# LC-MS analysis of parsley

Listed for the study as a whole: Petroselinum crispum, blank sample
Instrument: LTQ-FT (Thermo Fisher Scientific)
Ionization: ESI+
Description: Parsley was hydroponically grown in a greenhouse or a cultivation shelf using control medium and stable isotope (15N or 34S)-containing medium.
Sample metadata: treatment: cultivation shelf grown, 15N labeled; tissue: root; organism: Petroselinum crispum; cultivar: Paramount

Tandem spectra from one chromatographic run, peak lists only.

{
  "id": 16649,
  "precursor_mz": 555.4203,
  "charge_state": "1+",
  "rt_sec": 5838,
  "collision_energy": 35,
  "peakList": [[279.2288,12],[363.3194,100],[365.4501,35],[375.4149,11],[377.3054,11],[403.4426,28],[405.3483,30],[415.3344,24],[417.4490,19],[429.4026,15],[443.5322,18],[445.4295,12],[457.4410,30],[471.4863,12],[473.5455,11],[512.5327,12],[513.5372,12],[537.6734,20]]
}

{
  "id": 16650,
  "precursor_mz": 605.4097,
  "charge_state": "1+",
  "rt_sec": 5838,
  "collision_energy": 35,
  "peakList": [[411.3372,100],[412.3474,20],[587.4995,2]]
}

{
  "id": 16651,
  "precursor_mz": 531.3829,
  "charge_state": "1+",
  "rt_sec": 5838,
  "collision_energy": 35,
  "peakList": [[329.2916,5],[333.3577,5],[359.3530,6],[363.1859,9],[373.4339,9],[391.4100,7],[403.3238,5],[405.4575,7],[432.4432,6],[433.4772,8],[443.4837,7],[447.4485,6],[461.3289,13],[471.4715,100],[489.4272,95],[502.4543,9],[503.4615,6],[513.5029,15]]
}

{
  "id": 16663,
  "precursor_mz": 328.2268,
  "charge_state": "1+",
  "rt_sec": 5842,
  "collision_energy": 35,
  "peakList": [[183.1578,2],[200.1311,1],[216.2437,1],[228.1443,2],[242.2258,4],[244.2372,2],[256.2252,1],[257.2076,2],[258.2446,2],[260.1503,3],[268.2492,44],[270.3005,10],[271.2467,2],[284.2541,6],[286.2936,100],[300.2892,3],[309.1785,6],[310.2892,17]]
}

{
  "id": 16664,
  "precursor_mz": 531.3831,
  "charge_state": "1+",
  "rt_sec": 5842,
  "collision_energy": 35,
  "peakList": [[344.7549,5],[359.3513,6],[363.3137,6],[372.4127,5],[373.3669,12],[387.4131,10],[403.3932,6],[432.4514,6],[433.4088,7],[443.4060,6],[471.4620,100],[473.5677,5],[489.4172,92],[501.6511,6],[502.5237,7],[503.4489,7],[512.7549,9],[513.5551,12]]
}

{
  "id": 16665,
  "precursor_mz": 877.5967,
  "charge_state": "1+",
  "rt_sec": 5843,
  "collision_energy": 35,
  "peakList": [[503.4174,18],[523.4911,13],[565.7004,23],[575.7750,15],[697.5494,15],[707.6400,10],[715.8362,37],[733.4829,19],[749.5712,10],[757.5972,76],[774.9042,13],[775.5956,34],[816.7169,37],[817.6688,100],[834.8918,20],[835.8289,37],[858.9916,20],[859.7358,22]]
}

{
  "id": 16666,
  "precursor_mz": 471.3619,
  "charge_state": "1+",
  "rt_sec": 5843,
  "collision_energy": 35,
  "peakList": [[247.2769,19],[261.2390,20],[289.2831,22],[301.1320,19],[315.3133,19],[331.2870,17],[343.2541,43],[357.2932,27],[359.4296,31],[372.3698,50],[373.3783,89],[386.3850,17],[387.3963,100],[401.4340,36],[429.4664,38],[442.4045,30],[443.4840,61],[453.4407,69]]
}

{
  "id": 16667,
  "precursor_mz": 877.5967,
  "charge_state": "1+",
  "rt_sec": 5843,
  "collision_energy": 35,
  "peakList": [[566.4834,7],[575.5172,8],[645.8568,7],[687.6583,10],[697.5197,19],[715.6260,37],[733.6374,17],[757.7016,55],[758.8122,13],[775.6154,65],[776.7050,14],[793.6209,7],[817.6371,100],[818.7261,31],[835.5546,43],[836.8035,15],[859.8763,10],[860.7256,7]]
}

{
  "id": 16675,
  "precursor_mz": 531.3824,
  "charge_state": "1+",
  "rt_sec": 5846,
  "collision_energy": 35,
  "peakList": [[345.3553,8],[363.3367,6],[373.3630,10],[387.3943,12],[391.3796,8],[403.3965,6],[419.4730,6],[433.4478,10],[443.4802,6],[461.5115,8],[471.4719,100],[473.5233,9],[489.4429,98],[501.4111,7],[502.5255,7],[503.5728,6],[512.4848,6],[513.5661,11]]
}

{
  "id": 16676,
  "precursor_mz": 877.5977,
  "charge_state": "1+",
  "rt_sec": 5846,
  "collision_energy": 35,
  "peakList": [[457.5043,12],[549.5314,14],[587.6932,13],[629.5585,14],[647.6053,12],[659.7388,12],[676.1702,9],[697.6480,40],[715.6721,31],[723.4223,11],[757.7247,49],[763.2420,13],[775.7929,74],[816.7431,25],[817.7427,100],[835.6021,59],[858.6905,10],[859.5204,50]]
}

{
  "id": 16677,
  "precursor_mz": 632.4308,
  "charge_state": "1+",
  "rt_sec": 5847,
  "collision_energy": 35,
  "peakList": [[304.3515,7],[345.3680,6],[446.4701,18],[471.3264,10],[485.4766,10],[502.5947,14],[503.5502,10],[512.6100,35],[530.5329,12],[543.6664,8],[571.7247,28],[572.5307,100],[589.5174,10],[590.6126,11],[595.4674,6],[603.4797,6],[613.6185,39],[614.6757,20]]
}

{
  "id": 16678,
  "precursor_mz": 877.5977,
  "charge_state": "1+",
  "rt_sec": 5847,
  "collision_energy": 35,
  "peakList": [[587.6627,7],[645.6049,7],[659.7036,9],[697.5346,12],[715.6570,20],[716.7374,9],[733.9417,7],[734.8455,7],[757.5989,60],[758.7716,15],[775.6207,48],[776.6662,9],[817.6001,100],[818.6479,22],[835.5663,60],[836.6660,22],[859.6306,16],[860.8504,18]]
}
